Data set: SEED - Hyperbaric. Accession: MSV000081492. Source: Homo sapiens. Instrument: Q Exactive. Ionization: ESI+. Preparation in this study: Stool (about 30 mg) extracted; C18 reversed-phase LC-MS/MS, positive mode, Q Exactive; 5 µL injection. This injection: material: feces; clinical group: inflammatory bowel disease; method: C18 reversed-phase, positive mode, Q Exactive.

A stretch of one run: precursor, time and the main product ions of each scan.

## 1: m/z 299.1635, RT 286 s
strong (>30%): 299.165
medium (5-30%): 161.012 133.086 254.190 231.054 89.060 97.102 179.021 163.028

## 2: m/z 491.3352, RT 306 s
strong (>30%): 491.334
medium (5-30%): 162.113
weak (<5%): 452.172 107.085 116.968

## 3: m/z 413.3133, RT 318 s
strong (>30%): 413.314
medium (5-30%): 90.977
weak (<5%): 310.057 62.005 89.024

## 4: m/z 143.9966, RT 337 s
strong (>30%): 79.018 88.023 121.966
medium (5-30%): 84.960 70.013 56.965 102.970 62.929
weak (<5%): 122.019 120.981 98.096 97.028 103.956 86.097 81.014 91.028 80.016 85.018

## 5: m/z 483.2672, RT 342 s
strong (>30%): 437.264
medium (5-30%): 90.055 438.268

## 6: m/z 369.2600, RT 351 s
strong (>30%): 369.261 90.977
medium (5-30%): 80.948 250.096 55.055

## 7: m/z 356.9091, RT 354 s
strong (>30%): 90.977 220.935
medium (5-30%): 288.922
weak (<5%): 158.964

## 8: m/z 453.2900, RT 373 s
strong (>30%): 453.293
medium (5-30%): 317.205 128.032 366.263
weak (<5%): 122.836

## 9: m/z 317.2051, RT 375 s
strong (>30%): 317.206
medium (5-30%): 95.086 81.070 314.031 71.086 256.002 57.070 140.975
weak (<5%): 104.107

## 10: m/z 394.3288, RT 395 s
strong (>30%): 394.329
weak (<5%): 335.167 250.175 122.093 97.056 57.001

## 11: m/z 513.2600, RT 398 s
strong (>30%): 198.974 421.210
medium (5-30%): 513.255 90.976
weak (<5%): 263.717

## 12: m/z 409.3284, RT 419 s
strong (>30%): 409.329
medium (5-30%): 90.977 67.018 347.759
weak (<5%): 131.116

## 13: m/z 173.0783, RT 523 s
strong (>30%): 173.079 86.097
medium (5-30%): 130.061 130.039 129.943

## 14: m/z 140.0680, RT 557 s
strong (>30%): 140.068 74.097
medium (5-30%): 116.972 98.097
weak (<5%): 65.017

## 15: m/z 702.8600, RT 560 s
strong (>30%): 226.952 90.977 158.965
medium (5-30%): 362.928 643.639
weak (<5%): 378.138 60.996

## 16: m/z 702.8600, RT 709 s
strong (>30%): 226.952 158.964 90.977
medium (5-30%): 362.926 294.939
weak (<5%): 430.915 227.954

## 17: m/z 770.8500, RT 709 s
strong (>30%): 226.952 158.964 90.977
medium (5-30%): 362.927 430.915
weak (<5%): 294.940 227.955

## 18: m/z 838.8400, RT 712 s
strong (>30%): 226.952 158.964 90.977
medium (5-30%): 362.927 430.914
weak (<5%): 294.939 227.955 569.241 356.757 113.009 205.220
